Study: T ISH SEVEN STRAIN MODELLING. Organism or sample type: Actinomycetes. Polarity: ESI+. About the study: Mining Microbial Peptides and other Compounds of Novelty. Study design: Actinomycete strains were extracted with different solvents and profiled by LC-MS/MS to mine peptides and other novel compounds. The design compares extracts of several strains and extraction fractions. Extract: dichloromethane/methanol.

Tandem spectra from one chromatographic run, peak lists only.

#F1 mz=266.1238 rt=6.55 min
243.107|100
225.096|26
241.091|22
223.080|11
201.060|9
253.102|7
159.013|2
224.075|2
172.097|2

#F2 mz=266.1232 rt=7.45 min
243.107|100
225.096|26
241.092|21
223.081|12
201.060|10
253.103|7
159.013|2

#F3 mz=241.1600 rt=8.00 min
199.144|100
140.107|39
182.117|31
122.096|26
181.134|25
164.107|19
223.144|13
123.080|9
112.076|7
196.096|5
223.109|4
152.070|4
199.043|3
139.122|3
209.127|2
111.091|2

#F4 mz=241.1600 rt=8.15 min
199.144|100
122.096|27
181.134|24
140.107|21
182.118|16
223.144|10
164.107|9
223.108|6
112.076|5
111.091|4
139.123|4
123.081|3

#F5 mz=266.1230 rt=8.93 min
243.107|100
225.096|27
241.091|22
223.081|12
201.060|10
253.103|5
159.013|2

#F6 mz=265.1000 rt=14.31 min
247.086|100
265.096|99
206.083|67
207.091|24
235.086|13
219.091|12
222.053|4
237.102|2

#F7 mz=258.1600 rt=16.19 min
198.139|100
196.134|38
197.137|28
212.154|5
240.150|3
214.171|2

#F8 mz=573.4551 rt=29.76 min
194.996|100
210.991|70
179.001|65
267.090|43
435.277|36
229.001|36
249.079|35
235.063|32
251.058|32
253.074|28
417.267|28
449.295|25
192.980|23
265.074|23
196.975|23
556.430|20
283.084|20
180.980|18
433.262|17
431.282|17
267.053|13
269.069|11

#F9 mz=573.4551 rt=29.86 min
194.996|100
210.991|69
179.001|63
267.090|45
435.278|38
235.064|34
249.079|33
229.001|33
251.058|32
417.267|30
196.975|27
449.296|25
192.980|23
265.074|21
180.980|20
253.074|20
283.085|18
267.053|16
433.262|15
164.985|15
431.284|13
451.272|13

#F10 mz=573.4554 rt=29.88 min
194.996|100
210.991|73
179.001|64
267.090|40
249.079|36
235.064|36
229.002|36
435.278|35
417.268|32
251.059|31
196.975|27
265.074|24
449.295|24
192.980|24
180.980|22
283.085|22
253.075|21
433.262|18
431.283|16
267.053|15
451.273|12
164.985|12

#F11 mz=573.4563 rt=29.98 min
194.996|100
210.991|74
179.001|60
435.277|38
267.090|38
229.001|36
235.064|34
249.079|33
251.059|31
417.267|28
196.975|26
449.296|24
192.980|23
253.074|23
265.074|21
283.085|19
180.980|19
433.262|17
431.283|15
267.054|13
451.273|13
164.985|11

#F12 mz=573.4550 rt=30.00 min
194.996|100
210.991|68
179.001|62
267.090|40
249.079|35
235.063|33
435.278|33
229.001|31
251.058|29
417.267|27
180.980|26
253.074|26
196.975|26
449.295|24
265.074|23
192.980|23
283.085|19
433.262|18
431.282|16
451.272|15
267.053|13
269.069|11
